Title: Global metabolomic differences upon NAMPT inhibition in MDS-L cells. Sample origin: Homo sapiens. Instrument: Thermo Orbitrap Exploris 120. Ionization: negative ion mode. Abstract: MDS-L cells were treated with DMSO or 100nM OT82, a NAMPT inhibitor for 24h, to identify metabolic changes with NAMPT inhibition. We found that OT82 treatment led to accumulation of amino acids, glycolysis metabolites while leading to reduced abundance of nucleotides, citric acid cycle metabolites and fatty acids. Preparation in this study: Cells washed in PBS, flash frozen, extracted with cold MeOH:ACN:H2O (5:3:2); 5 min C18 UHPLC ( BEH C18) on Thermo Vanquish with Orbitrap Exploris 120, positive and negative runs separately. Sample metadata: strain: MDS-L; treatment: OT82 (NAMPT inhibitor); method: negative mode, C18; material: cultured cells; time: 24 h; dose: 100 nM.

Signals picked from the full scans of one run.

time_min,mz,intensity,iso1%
1.85,381.047,1.3e5,-
1.85,278.153,1.2e5,-
1.85,305.161,1.2e5,-
1.85,327.164,1.2e5,-
1.85,195.103,1.1e5,-
1.85,459.260,9.0e4,-
1.85,357.014,6.8e4,-
1.85,333.111,6.3e4,-
1.85,425.176,5.7e4,-
1.85,365.101,5.0e4,-
1.85,76.969,4.6e4,-
1.85,69.009,4.5e4,-
1.85,259.082,4.2e4,-
1.85,209.118,3.9e4,-
1.85,76.970,3.8e4,-
1.85,402.221,3.6e4,-
1.86,343.140,2.4e5,-
1.86,329.197,1.4e5,-
1.86,641.091,7.7e4,-
1.86,339.164,7.0e4,-
1.86,151.076,6.0e4,-
1.86,111.009,5.1e4,-
1.86,195.066,4.4e4,-
1.86,423.143,4.1e4,-
1.86,319.044,4.1e4,-
1.86,356.016,1.4e5,-
1.86,209.155,1.0e5,-
1.86,181.087,6.4e4,-
1.86,381.102,6.4e4,-
1.86,403.084,5.2e4,-
1.86,481.221,5.1e4,-
1.86,437.195,4.7e4,-
1.86,117.056,4.6e4,-
1.86,211.127,4.4e4,-
1.87,241.144,2.9e5,-
1.87,339.003,2.5e5,-
1.87,601.323,1.7e5,-
1.87,401.182,1.5e5,-
1.87,271.155,1.4e5,-
1.87,273.171,1.3e5,-
1.87,278.055,1.3e5,-
1.87,281.088,1.2e5,-
1.87,307.065,1.1e5,-
1.87,222.067,1.0e5,-
1.87,321.156,9.5e4,-
1.87,249.113,9.3e4,-
1.87,487.255,6.3e4,-
1.87,405.213,5.7e4,-
1.87,111.045,5.6e4,-
1.87,171.066,5.2e4,-
1.87,375.130,5.1e4,-
1.87,325.202,5.0e4,-
1.87,458.988,4.8e4,-
1.87,349.106,4.7e4,-
1.87,302.095,4.6e4,-
1.87,308.099,4.4e4,-
1.87,321.081,2.7e5,-
1.87,375.202,2.2e5,-
1.87,357.156,2.0e5,-
1.87,444.142,1.7e5,-
1.87,345.050,1.6e5,-
1.87,331.176,1.6e5,-
1.87,177.092,1.2e5,-
1.87,297.065,9.3e4,-
1.87,445.208,8.9e4,-
1.87,73.030,8.9e4,-
1.87,341.124,6.1e4,-
1.87,211.929,5.8e4,-
1.87,342.001,5.7e4,-
1.87,393.169,4.1e4,-
1.87,143.991,3.9e4,-
1.87,199.134,2.9e5,18
1.87,121.030,2.4e5,-
1.87,317.197,2.0e5,-
1.87,297.135,1.9e5,-
1.87,371.171,1.6e5,-
1.87,278.051,1.4e5,-
1.87,223.020,1.4e5,-
1.87,456.973,7.6e4,-
1.87,291.007,5.7e4,-
1.87,363.122,5.5e4,-
1.87,295.137,5.5e4,-
1.87,302.099,5.5e4,-
1.87,503.286,3.8e4,-
1.88,119.947,1.4e5,-
1.88,462.963,1.4e5,-
1.88,341.179,8.7e4,-
1.88,433.244,8.0e4,-
1.88,269.176,7.5e4,-
1.88,282.083,6.7e4,-
1.88,383.174,6.0e4,-
1.88,385.150,6.0e4,-
1.88,421.163,5.2e4,-
1.88,411.179,4.8e4,-
1.88,389.068,4.2e4,-
1.88,313.129,2.1e5,-
1.88,283.137,9.1e4,-
1.88,211.134,8.4e4,-
1.88,419.192,5.8e4,-
1.88,358.159,5.0e4,-
1.88,268.192,4.2e4,-
1.88,501.234,4.1e4,-
1.89,257.176,3.3e5,-
1.89,359.171,2.7e5,-
1.89,253.093,1.7e5,-
1.89,392.977,1.4e5,-
1.89,476.979,1.4e5,-
1.89,283.119,1.3e5,-
1.89,99.045,1.2e5,-
1.89,113.061,9.1e4,-
1.89,136.863,8.6e4,-
1.89,151.040,8.5e4,-
1.89,118.970,7.3e4,-
1.89,327.218,6.8e4,-
1.89,129.976,5.2e4,-
1.89,453.234,4.9e4,-
1.89,139.076,4.8e4,-
1.89,374.190,4.7e4,-
1.89,197.082,4.3e4,-
1.89,97.030,4.1e4,-
1.89,111.020,3.5e4,-
1.89,489.270,3.4e4,-
1.89,135.045,2.1e5,-
1.89,156.991,1.9e5,-
1.89,343.213,1.8e5,31
1.89,534.984,1.7e5,-
1.89,431.192,1.4e5,-
1.89,295.119,1.3e5,-
1.89,256.192,1.2e5,-
1.89,401.302,1.2e5,-
1.89,554.346,1.2e5,-
1.89,253.108,1.1e5,-
1.89,341.161,1.1e5,-
1.89,401.218,1.0e5,-
1.89,145.051,8.6e4,-
1.89,255.010,8.3e4,-
1.89,209.004,8.0e4,-
1.89,141.092,7.7e4,-
1.89,363.202,7.5e4,-
1.89,373.223,7.1e4,-
1.89,353.161,6.7e4,-
1.89,309.171,6.6e4,-
1.89,379.197,6.3e4,-
1.89,441.213,6.1e4,-
1.89,287.223,6.0e4,-
1.89,419.229,5.7e4,-
1.89,309.134,5.7e4,-
1.89,194.989,5.6e4,-
1.89,407.148,5.2e4,-
1.89,173.082,4.3e4,-
1.89,339.181,3.9e4,-
1.90,329.233,3.1e5,-
1.90,387.166,1.3e5,-
1.90,277.184,1.1e5,-
1.90,435.202,1.1e5,-
1.90,104.954,7.4e4,-
1.90,249.023,4.8e4,-
1.90,96.009,4.3e4,-
1.90,249.150,3.6e5,-
1.90,315.145,2.9e5,20
1.90,417.177,1.1e5,-
1.90,267.124,1.0e5,-
1.90,338.060,8.5e4,-
1.90,97.066,5.3e4,-
1.90,241.039,5.0e4,-
1.90,473.203,4.9e4,-
1.90,183.066,4.9e4,-
1.90,171.139,4.6e4,-
1.90,360.174,4.6e4,-
1.91,359.066,3.5e5,16
1.91,283.104,2.2e5,-
1.91,373.187,2.0e5,-
1.91,309.153,1.5e5,-
1.91,166.040,1.5e5,-
1.91,313.114,1.3e5,-
1.91,149.010,1.2e5,-
1.91,255.160,1.0e5,-
1.91,167.038,9.8e4,-
1.91,263.165,7.5e4,-
1.91,537.238,7.1e4,-
1.91,211.046,6.9e4,-
1.91,375.239,6.4e4,-
1.91,355.195,6.1e4,-
1.91,407.184,5.8e4,-
1.91,489.234,5.4e4,-
1.91,365.140,1.3e5,-
1.91,355.112,1.2e5,-
1.91,311.150,1.0e5,-
1.91,619.289,6.5e4,-
1.91,174.887,6.1e4,-
1.91,143.021,6.0e4,-
1.91,235.098,4.7e4,-
1.92,182.989,3.8e5,-
1.92,102.957,1.8e5,-
1.92,327.145,1.5e5,-
1.92,237.062,1.4e5,-
1.92,373.150,1.4e5,-
1.92,299.186,1.3e5,-
1.92,371.207,1.2e5,-
1.92,277.144,1.0e5,-
